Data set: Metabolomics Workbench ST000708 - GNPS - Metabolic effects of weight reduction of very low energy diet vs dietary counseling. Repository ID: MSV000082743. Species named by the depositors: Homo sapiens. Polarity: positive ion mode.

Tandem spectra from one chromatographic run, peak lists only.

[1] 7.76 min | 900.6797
++++ (above 50% of base peak): 900.680
+++ (20-50%): 813.681
++ (5-20%): 184.074
+ (below 5%): 841.604 842.659 842.680

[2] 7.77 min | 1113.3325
++++ (above 50% of base peak): 1113.323
++ (5-20%): 804.085
+ (below 5%): 59.063

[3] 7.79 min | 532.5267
++++ (above 50% of base peak): 515.413
+++ (20-50%): 143.015 151.095
++ (5-20%): 133.088 329.215
+ (below 5%): 89.062 143.031 161.023 333.308

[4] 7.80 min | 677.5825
++++ (above 50% of base peak): 677.577
+++ (20-50%): 59.064
++ (5-20%): 379.298
+ (below 5%): 389.310 579.522

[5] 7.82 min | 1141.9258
++++ (above 50% of base peak): 832.649
+++ (20-50%): 876.703
++ (5-20%): 835.660 975.596

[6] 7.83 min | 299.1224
++++ (above 50% of base peak): 130.937 187.003
+++ (20-50%): 96.952 243.064
++ (5-20%): 119.051 153.015

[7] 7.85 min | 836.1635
++++ (above 50% of base peak): 652.600 653.598 776.587 777.597
+++ (20-50%): 836.160
++ (5-20%): 184.072 823.670
+ (below 5%): 146.984 790.590

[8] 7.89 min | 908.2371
++++ (above 50% of base peak): 908.237
+++ (20-50%): 355.070 371.101
++ (5-20%): 281.051 341.018 429.088 445.120
+ (below 5%): 223.063 266.999 297.083 415.032 503.106 519.141 521.118

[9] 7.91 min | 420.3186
++++ (above 50% of base peak): 420.322
+++ (20-50%): 162.946 411.312
++ (5-20%): 118.922 250.256 264.268 312.999
+ (below 5%): 136.931 149.023 222.024 228.914 257.204 325.044 367.336 385.316 385.386 392.322

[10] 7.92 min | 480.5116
++++ (above 50% of base peak): 420.317 480.513
++ (5-20%): 162.946 411.312 420.823
+ (below 5%): 264.270

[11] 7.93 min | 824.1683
++++ (above 50% of base peak): 764.585 765.594
+++ (20-50%): 640.599 641.602
++ (5-20%): 824.163

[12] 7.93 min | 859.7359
++++ (above 50% of base peak): 801.682
+++ (20-50%): 859.729
++ (5-20%): 184.072

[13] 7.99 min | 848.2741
++++ (above 50% of base peak): 848.275
+++ (20-50%): 355.067 371.099 789.579
++ (5-20%): 184.070 267.005 341.018 429.085 445.129 668.652 686.671 824.650
+ (below 5%): 266.987 297.125 593.159 723.311 723.360 831.748

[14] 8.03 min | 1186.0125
++++ (above 50% of base peak): 617.512
+++ (20-50%): 591.492 1186.023
++ (5-20%): 616.586

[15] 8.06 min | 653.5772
++++ (above 50% of base peak): 653.573
++ (5-20%): 59.062 355.282 356.287 379.280 380.289 436.348 548.475 576.506 635.619
+ (below 5%): 264.254 353.267 355.321 463.392 492.428 520.439 636.541 643.529

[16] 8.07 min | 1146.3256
++++ (above 50% of base peak): 1146.326
++ (5-20%): 341.018 355.071 371.102 429.090 445.120 503.108 1111.290
+ (below 5%): 221.083 223.063 267.000 281.052 297.084 415.036 519.139 577.123 651.148 1095.257

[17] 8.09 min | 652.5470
++++ (above 50% of base peak): 652.551
+++ (20-50%): 355.285 379.279 617.543
++ (5-20%): 407.320 435.349 547.468 575.496
+ (below 5%): 263.230 263.249 353.271 355.322 381.298 407.303 519.438 575.521 634.610 634.647

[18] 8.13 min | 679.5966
++++ (above 50% of base peak): 679.597
++ (5-20%): 59.064 379.285 380.295 382.309 602.516
+ (below 5%): 60.070 243.201 381.291 381.308 381.337

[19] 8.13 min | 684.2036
++++ (above 50% of base peak): 429.089 684.202
+++ (20-50%): 341.018 355.070
++ (5-20%): 207.031 221.084 266.999 281.051 400.983
+ (below 5%): 147.065 295.103

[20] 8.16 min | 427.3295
++++ (above 50% of base peak): 427.329
+++ (20-50%): 418.325
++ (5-20%): 162.947 222.022 264.267
+ (below 5%): 118.919 136.934 184.073 262.986 308.236 410.298 418.824

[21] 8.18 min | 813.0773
++++ (above 50% of base peak): 184.072 264.275 650.647
+++ (20-50%): 266.282 632.655
++ (5-20%): 125.000 184.088

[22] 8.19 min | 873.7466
++++ (above 50% of base peak): 815.698
+++ (20-50%): 873.742
++ (5-20%): 184.073
+ (below 5%): 813.070

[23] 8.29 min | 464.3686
++++ (above 50% of base peak): 434.335
+++ (20-50%): 74.100 425.326
++ (5-20%): 162.966 222.015 278.290 431.087 447.115 447.135 464.373
+ (below 5%): 162.947

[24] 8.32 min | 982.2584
++++ (above 50% of base peak): 982.257
+++ (20-50%): 371.102
++ (5-20%): 341.018 355.071 429.087 445.121
+ (below 5%): 223.063 267.000 281.051 297.082 415.036 503.109 519.137

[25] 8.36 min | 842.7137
++++ (above 50% of base peak): 842.710
+++ (20-50%): 824.695
++ (5-20%): 184.072 644.630 662.646
+ (below 5%): 185.078 278.286 632.617 632.644 646.641 656.621 701.631 825.649

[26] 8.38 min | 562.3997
++++ (above 50% of base peak): 562.396
+++ (20-50%): 88.113
+ (below 5%): 471.288

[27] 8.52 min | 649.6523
++++ (above 50% of base peak): 631.622
+++ (20-50%): 264.269
++ (5-20%): 265.271 613.615

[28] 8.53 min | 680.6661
++++ (above 50% of base peak): 383.316 407.317 575.505 680.667
+++ (20-50%): 381.299 435.346 463.379 547.471 663.457
++ (5-20%): 59.063 263.238 369.356 409.329 495.273 519.440 551.341 607.396 663.577

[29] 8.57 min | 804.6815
++++ (above 50% of base peak): 804.685
+++ (20-50%): 413.266 414.272
++ (5-20%): 184.072 703.569
+ (below 5%): 100.112 369.354 531.396 577.515 621.492 670.620 744.506 744.526 744.578 745.485 751.447

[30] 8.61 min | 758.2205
++++ (above 50% of base peak): 758.220
+++ (20-50%): 281.052 503.108
++ (5-20%): 221.085 341.018 355.070 415.038 429.089
+ (below 5%): 147.066 207.032 267.000 295.104 326.966 741.194 755.805

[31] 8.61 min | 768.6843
++++ (above 50% of base peak): 768.687
++ (5-20%): 88.112 310.312 361.274
+ (below 5%): 184.075 203.181 282.277 308.297 311.313 389.295 495.399 579.536 627.536 686.612 706.599 750.537 750.566

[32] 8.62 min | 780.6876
++++ (above 50% of base peak): 780.678
++ (5-20%): 507.407 745.634
+ (below 5%): 100.114 184.072 351.187 352.207 474.319 475.321 479.376 481.385 575.496 577.515 597.493 676.607 720.566 721.479 721.508

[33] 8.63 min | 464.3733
++++ (above 50% of base peak): 74.099 447.116 464.375
+++ (20-50%): 341.010 431.083
++ (5-20%): 88.115 147.069 149.051 223.078 343.014 343.031 377.217

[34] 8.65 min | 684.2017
++++ (above 50% of base peak): 684.205
+++ (20-50%): 429.087
++ (5-20%): 221.082 341.015 355.071
+ (below 5%): 147.063 207.030 266.993 281.050 295.098 400.990 429.117 489.046

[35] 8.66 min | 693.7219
++++ (above 50% of base peak): 658.585 693.728
+++ (20-50%): 88.114 396.359
++ (5-20%): 337.269 338.283 393.326 395.358 606.456 630.627 657.637 675.662 676.584 676.631
+ (below 5%): 606.626 639.819

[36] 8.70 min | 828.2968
++++ (above 50% of base peak): 88.113 658.610 666.674 828.286
++ (5-20%): 184.072 295.231 351.139 648.658 768.571 768.605 811.663
+ (below 5%): 88.074

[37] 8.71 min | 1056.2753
++++ (above 50% of base peak): 1056.275
++ (5-20%): 355.071 371.101 429.089 445.119
+ (below 5%): 223.063 266.999 281.051 297.084 341.019 415.035 503.107 519.137

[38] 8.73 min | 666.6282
++++ (above 50% of base peak): 631.567 648.631
+++ (20-50%): 264.271 630.639
++ (5-20%): 252.266 339.292 367.325 369.343 630.615 631.530 649.584
+ (below 5%): 369.362 648.718 649.628

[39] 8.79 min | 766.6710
++++ (above 50% of base peak): 766.672
++ (5-20%): 88.113
+ (below 5%): 102.131 184.075 282.273 308.299 387.294 493.407 577.511 625.523 684.625 731.652 748.512

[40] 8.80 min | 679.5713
++++ (above 50% of base peak): 369.353
+++ (20-50%): 293.215 679.570
++ (5-20%): 311.225 644.569
+ (below 5%): 189.157

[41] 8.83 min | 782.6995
++++ (above 50% of base peak): 782.690
+++ (20-50%): 184.073
++ (5-20%): 102.129 461.370 509.419
+ (below 5%): 437.372 495.436 515.413 537.447 565.509 577.524 599.483 599.507 623.506 723.500 747.609 765.594 765.642

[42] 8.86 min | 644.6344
++++ (above 50% of base peak): 609.571 644.638
++ (5-20%): 262.255 341.307 342.308 343.311
+ (below 5%): 264.270 608.565 626.609 627.454 627.590

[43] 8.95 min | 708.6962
++++ (above 50% of base peak): 411.347 435.345 575.500 708.695
+++ (20-50%): 409.332 603.534
++ (5-20%): 59.063 437.362 463.377 491.408 519.442 521.454 547.474
+ (below 5%): 263.236 632.627 691.585

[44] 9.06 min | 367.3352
++++ (above 50% of base peak): 367.339
++ (5-20%): 109.103 133.101 135.115 147.116 159.113 263.014 279.097 280.095 280.110
+ (below 5%): 71.094 88.116 145.100 159.125 171.121 271.243 283.249 285.253

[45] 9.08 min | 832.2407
++++ (above 50% of base peak): 832.239
+++ (20-50%): 355.070
++ (5-20%): 221.084 281.051 341.018 415.037 429.089 503.107
+ (below 5%): 147.064 207.031 266.999 295.102 400.986 577.128 815.213

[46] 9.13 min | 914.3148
++++ (above 50% of base peak): 879.742
++ (5-20%): 597.489 599.505 601.518

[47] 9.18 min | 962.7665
++++ (above 50% of base peak): 962.754
+++ (20-50%): 601.517 927.745
++ (5-20%): 625.520
+ (below 5%): 339.291 599.509 623.505 627.544 645.487 647.497

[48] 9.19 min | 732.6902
++++ (above 50% of base peak): 370.355 732.700
+++ (20-50%): 369.353 371.357 697.581
++ (5-20%): 88.113
+ (below 5%): 147.116 184.073 697.633

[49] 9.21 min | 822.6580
++++ (above 50% of base peak): 822.660
++ (5-20%): 527.406 599.504 762.617
+ (below 5%): 161.134 502.483 523.363 523.388 525.404 680.615 745.615 762.506 787.643 804.548 804.716 804.758 805.612 805.684

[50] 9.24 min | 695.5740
++++ (above 50% of base peak): 369.353 580.540
+++ (20-50%): 327.251
++ (5-20%): 149.130 243.208 309.238 327.226 407.281

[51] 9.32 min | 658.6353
++++ (above 50% of base peak): 640.630
++ (5-20%): 360.353

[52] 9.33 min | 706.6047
++++ (above 50% of base peak): 369.353
+++ (20-50%): 367.335 671.580 706.609
+ (below 5%): 243.209

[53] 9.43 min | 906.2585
++++ (above 50% of base peak): 906.258
+++ (20-50%): 429.089
++ (5-20%): 281.051 341.018 355.070
+ (below 5%): 207.032 221.084 267.000 295.104 400.985 415.037 503.109 889.231

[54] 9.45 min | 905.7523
++++ (above 50% of base peak): 905.754
+++ (20-50%): 429.086
++ (5-20%): 221.083 281.050 341.018 355.068 603.533 870.762
+ (below 5%): 207.033 285.221 295.105 503.100 577.524 588.493 592.544 600.509 623.496 903.353

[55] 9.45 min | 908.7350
++++ (above 50% of base peak): 597.486 599.504
+++ (20-50%): 221.085 355.074 430.088 431.094 891.701
++ (5-20%): 281.052 341.016 356.068 357.071 429.078 429.102 432.083 601.501 604.528 621.479 891.250

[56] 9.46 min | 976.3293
++++ (above 50% of base peak): 88.113 976.317
+ (below 5%): 102.133

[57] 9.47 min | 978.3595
++++ (above 50% of base peak): 88.114
+++ (20-50%): 820.638 893.714 896.703 896.741
++ (5-20%): 189.148 356.108 631.433 893.671 913.499 925.577 943.801 975.215
+ (below 5%): 89.110

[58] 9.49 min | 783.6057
++++ (above 50% of base peak): 783.604
++ (5-20%): 88.113 552.502
+ (below 5%): 89.115 184.074 185.089 523.481 524.462 524.480 551.492 551.514 552.525 717.597 724.507

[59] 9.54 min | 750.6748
++++ (above 50% of base peak): 750.675
++ (5-20%): 88.114 549.486
+ (below 5%): 451.370 477.390 477.413 479.401 491.405 493.436 495.455 521.463 561.522 563.501 577.526 591.535 715.619 733.634 748.264

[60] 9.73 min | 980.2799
++++ (above 50% of base peak): 980.278
++ (5-20%): 281.051 355.070 429.089 503.109
+ (below 5%): 147.065 207.033 221.084 267.000 295.103 326.968 341.018 369.122 415.036 963.246 963.723 977.142

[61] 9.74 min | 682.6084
++++ (above 50% of base peak): 369.353
+++ (20-50%): 682.610
++ (5-20%): 297.240 665.594
+ (below 5%): 279.232 665.622

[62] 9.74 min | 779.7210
++++ (above 50% of base peak): 481.429 482.426 562.491
+++ (20-50%): 479.414 480.414 506.428 519.440 520.446 576.506 744.628
++ (5-20%): 492.412 494.431 508.451 534.460 548.477 561.488 564.514 590.526

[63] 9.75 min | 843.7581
++++ (above 50% of base peak): 545.458 546.462 548.475 600.508 826.701
+++ (20-50%): 547.472 572.477 598.492 599.504
++ (5-20%): 544.445 571.473 574.494 597.487 808.693
+ (below 5%): 543.442 573.490

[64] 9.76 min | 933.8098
++++ (above 50% of base peak): 933.800
+++ (20-50%): 848.684
+ (below 5%): 59.065 632.496 634.499 851.663 856.744 873.698 897.663 898.778 916.704 930.791

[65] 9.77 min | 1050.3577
++++ (above 50% of base peak): 1050.353
+++ (20-50%): 88.113
++ (5-20%): 822.668
+ (below 5%): 102.130 184.072 184.086 264.271 847.689 937.571 990.771 999.785

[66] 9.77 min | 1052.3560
++++ (above 50% of base peak): 1052.367
++ (5-20%): 88.112 992.615
+ (below 5%): 89.117 745.618 847.662 992.480

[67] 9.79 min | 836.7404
++++ (above 50% of base peak): 577.517 836.748
++ (5-20%): 88.112 549.483

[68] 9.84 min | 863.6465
++++ (above 50% of base peak): 863.645
++ (5-20%): 88.113 576.507 603.531 604.537
+ (below 5%): 89.116 521.456 547.506 549.481 564.493 575.506 578.541 602.507 786.681 797.657 828.712 846.712 846.743

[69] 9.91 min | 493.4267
++++ (above 50% of base peak): 102.128
+++ (20-50%): 103.132
++ (5-20%): 364.174
+ (below 5%): 60.088 476.296

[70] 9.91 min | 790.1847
++++ (above 50% of base peak): 551.478 551.497 577.510 772.749
+++ (20-50%): 184.088
++ (5-20%): 551.535

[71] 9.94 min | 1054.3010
++++ (above 50% of base peak): 1054.294
++ (5-20%): 221.084 281.051 355.069 429.088 503.106
+ (below 5%): 147.065 207.030 266.998 295.103 341.017 369.120 415.035 577.126 1037.271 1050.921

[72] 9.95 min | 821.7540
++++ (above 50% of base peak): 521.449 522.457 523.465 524.470 547.464 548.470 576.500 604.531
+++ (20-50%): 520.446 546.461 549.483 550.487 574.494 575.497 577.512 578.513 603.531 804.707

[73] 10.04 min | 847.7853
++++ (above 50% of base peak): 549.482 550.487 551.493 574.484 576.502 830.724
+++ (20-50%): 547.469 548.469 552.499 572.475 573.482 575.497 601.507 602.514
++ (5-20%): 546.460 577.515 600.507 812.706

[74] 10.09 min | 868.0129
++++ (above 50% of base peak): 88.113
+++ (20-50%): 89.118 116.146 563.791 564.804 578.527 580.531 611.881 612.885 850.738
++ (5-20%): 116.140 552.480 564.779 565.789 565.810 577.516 579.532 579.543
